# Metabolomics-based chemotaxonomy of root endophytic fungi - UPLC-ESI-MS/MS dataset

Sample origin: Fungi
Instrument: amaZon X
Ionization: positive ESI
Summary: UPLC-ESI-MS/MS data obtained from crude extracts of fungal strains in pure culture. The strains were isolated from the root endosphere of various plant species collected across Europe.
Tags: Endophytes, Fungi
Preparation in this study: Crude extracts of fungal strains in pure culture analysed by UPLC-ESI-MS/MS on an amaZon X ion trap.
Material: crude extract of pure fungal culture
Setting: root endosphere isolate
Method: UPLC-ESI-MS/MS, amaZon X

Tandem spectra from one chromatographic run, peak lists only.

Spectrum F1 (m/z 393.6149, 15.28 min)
peak_mz,relative abundance %
199.1247,9
211.1314,8
251.1518,8
267.1847,21
268.1624,100
269.1746,36
270.1607,6
283.2125,6
309.1782,7
335.2450,15

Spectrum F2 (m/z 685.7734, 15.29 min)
peak_mz,relative abundance %
288.1782,25
346.4281,17
367.3658,17
411.2093,17
423.3655,29
559.2411,28
614.3975,20
640.1891,100
641.3281,19
683.3856,17

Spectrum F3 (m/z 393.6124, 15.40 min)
peak_mz,relative abundance %
199.1090,8
211.1996,7
225.1412,4
251.1290,7
267.1575,21
268.1583,100
269.1799,36
309.1503,5
323.2439,4
335.2573,14

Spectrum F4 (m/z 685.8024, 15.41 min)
peak_mz,relative abundance %
295.2719,19
343.1779,19
429.0843,14
459.1465,12
497.2092,10
574.1469,22
602.3668,32
619.6722,19
640.3752,100
641.4042,17

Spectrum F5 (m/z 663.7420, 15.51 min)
peak_mz,relative abundance %
495.2733,15
496.2572,6
549.3297,3
551.3016,66
552.2634,23
553.3857,3
607.3101,100
608.3029,39
609.3640,5

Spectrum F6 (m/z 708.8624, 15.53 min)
peak_mz,relative abundance %
607.3333,24
608.3463,10
609.3401,3
663.4045,100
664.3646,45
665.3889,7

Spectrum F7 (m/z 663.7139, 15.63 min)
peak_mz,relative abundance %
336.1572,4
495.2695,14
496.1963,5
549.2837,7
551.2837,69
552.2787,26
553.2996,4
607.3174,100
608.2788,33
609.2485,8

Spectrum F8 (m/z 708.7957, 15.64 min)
peak_mz,relative abundance %
607.3502,26
608.3116,12
663.4139,100
664.3174,45
665.3577,5

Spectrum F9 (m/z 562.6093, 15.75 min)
peak_mz,relative abundance %
294.3146,11
296.2834,100
297.2368,15
306.2910,58
307.2556,15
312.3008,70
313.2983,13
336.2407,18
544.4363,41
545.4588,17

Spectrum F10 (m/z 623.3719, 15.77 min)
peak_mz,relative abundance %
519.4272,14
547.4794,19
577.3545,21
578.4173,13
587.4030,22
604.4562,17
605.4661,16
607.3256,27
621.4039,100
621.5723,19

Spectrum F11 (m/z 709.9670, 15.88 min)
peak_mz,relative abundance %
276.2965,5
433.3045,5
530.4989,13
548.5145,6
551.3162,3
607.3362,23
608.3265,8
663.4101,100
664.3325,45
665.3793,12

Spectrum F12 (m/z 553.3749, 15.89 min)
peak_mz,relative abundance %
270.2791,5
283.2113,5
296.2382,9
298.3695,8
313.1369,100
314.1703,18
315.1669,10
327.1441,10
328.2363,7
507.3268,6

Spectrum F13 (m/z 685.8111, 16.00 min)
peak_mz,relative abundance %
196.1350,11
375.2355,10
433.3067,8
640.3144,100
641.0328,6
641.3098,26
642.2834,9
669.3513,8
680.4409,5
683.3491,19

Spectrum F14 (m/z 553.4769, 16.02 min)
peak_mz,relative abundance %
229.0977,43
270.2441,9
298.3187,16
313.1462,23
327.1413,28
397.2622,100
398.2509,19
511.2264,10
536.5049,14
551.4072,71

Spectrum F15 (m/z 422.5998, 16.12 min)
peak_mz,relative abundance %
134.1238,59
195.0489,25
196.1014,16
260.2222,53
274.2689,16
296.2122,45
336.2537,100
337.2122,35
377.1425,19
405.3337,15

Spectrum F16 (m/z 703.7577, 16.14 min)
peak_mz,relative abundance %
232.1774,14
350.1703,55
351.1221,18
389.0904,19
477.2928,32
569.3022,33
577.2896,100
578.2085,20
685.4383,15
701.4861,43

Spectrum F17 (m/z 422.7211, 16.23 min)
peak_mz,relative abundance %
134.1352,37
148.1136,10
260.1952,8
274.2416,8
296.2646,11
336.2833,100
337.2519,43
338.2435,14
350.2625,12
351.2553,10

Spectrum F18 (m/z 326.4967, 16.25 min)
peak_mz,relative abundance %
183.9355,24
184.2384,100
213.1781,21
232.8187,25
241.2260,28
254.1779,28
281.1158,20
307.1699,30
308.3834,22
310.2753,28

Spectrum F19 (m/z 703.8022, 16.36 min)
peak_mz,relative abundance %
263.1245,26
285.1100,12
331.1826,8
350.2598,7
419.1503,79
420.1812,29
569.3394,100
570.3281,42
571.3553,10
684.4469,7

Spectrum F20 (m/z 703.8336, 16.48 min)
peak_mz,relative abundance %
350.1575,30
419.1718,58
420.1382,32
477.2980,19
569.3181,100
570.3068,44
577.2576,76
701.4279,62
701.8021,25
702.0933,23

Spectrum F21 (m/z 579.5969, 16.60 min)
peak_mz,relative abundance %
319.2997,4
324.2668,4
325.2208,3
327.2293,15
435.2022,6
535.1833,3
561.4734,6
562.3607,5
575.3493,7
577.4087,100

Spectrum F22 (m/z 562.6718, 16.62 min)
peak_mz,relative abundance %
238.2365,13
250.2363,5
262.2357,6
296.2951,15
312.2534,100
313.2810,21
320.3033,7
336.2825,90
337.2783,24
546.5160,5

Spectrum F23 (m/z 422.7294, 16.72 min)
peak_mz,relative abundance %
134.1185,9
148.1342,14
296.2838,5
322.2371,11
323.2705,3
336.2489,100
337.2347,31
338.2336,4
350.2442,7
351.2480,10

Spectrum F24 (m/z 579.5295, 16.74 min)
peak_mz,relative abundance %
319.3034,8
327.1836,36
461.3256,21
547.3828,9
560.3887,26
561.2337,8
561.5146,8
562.4095,8
563.2550,10
577.4304,100

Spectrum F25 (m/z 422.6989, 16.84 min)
peak_mz,relative abundance %
134.1171,7
148.1429,10
162.1455,3
296.1835,4
322.2723,10
323.2383,4
336.2364,100
337.2361,28
350.2595,10
351.2526,8

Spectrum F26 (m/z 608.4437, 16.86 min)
peak_mz,relative abundance %
352.2351,9
354.3753,12
355.0024,12
391.3969,7
435.2717,7
548.1166,9
588.5739,7
589.4788,7
590.2573,13
606.4502,100

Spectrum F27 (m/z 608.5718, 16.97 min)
peak_mz,relative abundance %
300.3294,11
354.3812,100
355.0484,6
519.4231,5
547.3983,4
589.4412,8
590.4653,7
591.5358,4
592.5157,7
606.4680,27

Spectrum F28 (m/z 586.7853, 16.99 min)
peak_mz,relative abundance %
331.0696,2
335.1851,6
372.1530,3
474.2880,52
475.2834,19
476.2123,4
530.3151,100
531.3204,34
532.3260,5
569.4177,4

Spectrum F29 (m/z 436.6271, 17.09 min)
peak_mz,relative abundance %
134.1246,39
148.1133,13
195.0779,9
310.1873,11
336.2465,50
337.2598,28
350.2735,100
351.2672,34
364.2794,11
418.3766,12

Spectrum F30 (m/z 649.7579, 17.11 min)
peak_mz,relative abundance %
283.0611,13
339.2277,31
449.3265,13
519.3356,100
520.4337,26
603.2742,19
631.4537,25
632.3783,11
633.3789,20
647.5008,52

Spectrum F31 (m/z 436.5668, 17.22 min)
peak_mz,relative abundance %
134.1428,24
148.1234,13
195.0562,6
310.2486,5
336.2632,52
337.2994,23
350.2698,100
351.2564,37
352.3115,7
364.2483,8

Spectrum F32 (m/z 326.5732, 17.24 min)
peak_mz,relative abundance %
186.2358,100
240.9761,3
281.1153,2
284.2973,3
307.3250,2

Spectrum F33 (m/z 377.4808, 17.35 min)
peak_mz,relative abundance %
183.1510,12
227.2114,11
251.1523,35
252.1371,10
253.1617,16
283.2203,22
293.1888,100
294.1957,20
297.1923,11
307.2170,19

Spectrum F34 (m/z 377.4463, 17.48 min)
peak_mz,relative abundance %
159.0929,12
171.1284,18
227.2144,13
251.1711,58
253.1653,24
269.2435,11
283.2195,15
293.2097,100
294.2107,12
307.2307,24

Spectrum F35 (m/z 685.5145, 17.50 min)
peak_mz,relative abundance %
355.0192,16
429.0408,73
430.0438,24
430.9875,17
527.3237,19
640.3007,87
641.3054,27
666.5977,100
667.5768,59
683.3615,25

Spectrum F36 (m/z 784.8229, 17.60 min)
peak_mz,relative abundance %
505.3578,44
523.3048,51
577.7748,74
599.3726,65
601.4038,100
641.3605,47
683.2377,45
741.0242,58
760.9611,62
767.5365,63

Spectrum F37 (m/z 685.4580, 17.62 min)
peak_mz,relative abundance %
355.0256,11
429.0283,38
430.0129,16
431.0021,10
640.3046,21
641.3392,11
666.6266,100
667.5851,43
668.5909,40
683.3826,10

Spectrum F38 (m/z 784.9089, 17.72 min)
peak_mz,relative abundance %
504.3354,100
522.2865,77
720.4907,46
725.2399,59
738.4965,57
758.3349,51
767.3423,51
775.3533,42
778.2092,45
783.1782,43

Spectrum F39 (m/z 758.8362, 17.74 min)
peak_mz,relative abundance %
340.0793,59
496.3074,69
603.5929,58
697.8755,83
733.8678,58
738.3107,71
738.5318,82
739.5723,58
740.5204,100
755.0471,65

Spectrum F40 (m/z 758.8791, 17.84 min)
peak_mz,relative abundance %
478.3542,27
496.2564,32
502.2556,31
737.7896,41
738.4828,100
739.4584,25
741.4694,42
753.5767,44
754.7994,61
755.4594,48

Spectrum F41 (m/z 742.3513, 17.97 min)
peak_mz,relative abundance %
599.5502,12
600.6017,4
601.4864,100
602.4476,42
722.4553,3

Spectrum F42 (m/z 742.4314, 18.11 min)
peak_mz,relative abundance %
599.4989,14
600.5233,5
601.5159,100
602.4912,39

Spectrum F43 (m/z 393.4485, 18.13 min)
peak_mz,relative abundance %
211.1142,9
225.0958,9
251.1420,28
267.2241,21
268.1671,100
269.2091,38
335.2031,11
375.2385,16
376.2861,29
377.2811,10

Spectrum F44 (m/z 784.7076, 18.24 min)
peak_mz,relative abundance %
593.8661,100
682.6814,53
683.4492,42
684.5538,98
685.4512,58
701.9285,50
722.6417,44
743.2938,40
751.1223,42
762.7169,89

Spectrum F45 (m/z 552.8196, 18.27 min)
peak_mz,relative abundance %
359.9334,9
361.9192,100
362.9143,10
455.2766,15
491.2964,12
491.8025,12
492.0031,11
492.5479,18
523.2935,13
523.7449,9

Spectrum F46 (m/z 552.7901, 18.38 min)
peak_mz,relative abundance %
359.9282,11
361.8763,100
362.8837,11
491.4996,18
491.8647,10
492.1677,10
493.9397,10
494.6939,13
523.4517,13
523.6693,10

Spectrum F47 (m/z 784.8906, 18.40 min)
peak_mz,relative abundance %
593.8881,100
684.5986,100
685.3873,55
685.6727,38
686.7234,46
705.9570,40
739.3431,38
743.6471,65
764.5277,45
774.8447,40

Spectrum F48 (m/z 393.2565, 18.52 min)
peak_mz,relative abundance %
249.1317,9
251.1650,22
267.1653,25
268.1705,100
269.1642,31
309.1744,10
335.1205,19
375.2432,10
376.2998,27
377.2965,10

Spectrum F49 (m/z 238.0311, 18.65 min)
peak_mz,relative abundance %
118.0139,8
192.0796,17
201.9905,7
206.0193,100
206.9733,13
216.9701,18
217.9255,10
218.9806,27
219.2440,14
235.9777,43

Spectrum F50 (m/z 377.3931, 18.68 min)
peak_mz,relative abundance %
157.1030,14
171.1638,9
197.1426,10
249.1364,13
251.1150,100
252.1681,20
253.2271,13
293.1859,20
307.1691,11
320.8456,12

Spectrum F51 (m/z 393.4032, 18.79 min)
peak_mz,relative abundance %
199.0542,8
211.0948,8
251.1586,18
267.1337,19
268.1824,100
269.1729,40
309.2206,8
335.1460,16
375.2686,11
376.3009,25

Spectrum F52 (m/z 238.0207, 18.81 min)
peak_mz,relative abundance %
192.1183,12
206.0415,100
207.1083,10
213.7686,14
217.9226,18
219.0323,9
219.8970,7
234.7851,10
235.9304,21
236.1386,8

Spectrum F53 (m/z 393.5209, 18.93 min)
peak_mz,relative abundance %
211.1328,18
251.1283,26
267.1771,30
268.2077,100
269.1808,34
309.1874,12
334.0978,18
335.1992,26
375.3127,16
376.2614,34

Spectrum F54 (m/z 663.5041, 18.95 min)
peak_mz,relative abundance %
334.1566,14
336.1847,7
495.1900,12
549.2448,12
551.2867,59
552.2617,20
607.2935,100
608.2985,46
640.0531,6
647.3759,12

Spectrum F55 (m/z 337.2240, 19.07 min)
peak_mz,relative abundance %
115.0506,11
143.0265,22
189.0524,66
205.0995,100
206.1382,16
221.1072,16
231.0432,22
249.0398,31
267.0594,76
268.0461,9

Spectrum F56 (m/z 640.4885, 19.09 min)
peak_mz,relative abundance %
187.1795,10
196.1333,100
214.1283,40
393.3658,8
427.2071,23
527.1651,22
601.6786,8
612.1047,19
612.3932,9
637.9723,11

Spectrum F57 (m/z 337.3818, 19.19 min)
peak_mz,relative abundance %
143.0653,24
189.0110,67
190.0213,14
205.0740,100
206.0955,20
221.0303,14
231.0419,35
249.0690,34
267.0257,73
268.0714,14

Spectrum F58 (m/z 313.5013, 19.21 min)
peak_mz,relative abundance %
109.1437,100
123.1309,72
137.0878,42
148.9908,44
173.1070,53
201.1152,36
239.0655,56
258.2089,42
294.8140,45
296.0231,77

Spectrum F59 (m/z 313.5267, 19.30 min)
peak_mz,relative abundance %
109.0951,31
123.1646,49
135.0843,32
137.0813,31
185.1584,30
239.0962,21
248.9594,21
257.2016,100
286.9594,28
295.8345,21

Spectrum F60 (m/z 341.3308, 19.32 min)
peak_mz,relative abundance %
107.1220,26
111.1472,55
137.0766,47
149.0670,54
151.1308,16
199.2094,22
239.0142,18
285.2659,100
323.1454,49
332.2722,16

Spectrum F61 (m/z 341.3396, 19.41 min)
peak_mz,relative abundance %
109.1337,100
111.1460,17
123.1162,64
165.2088,21
177.0215,21
208.0535,23
214.8335,18
285.2205,39
286.3343,21
332.8031,45
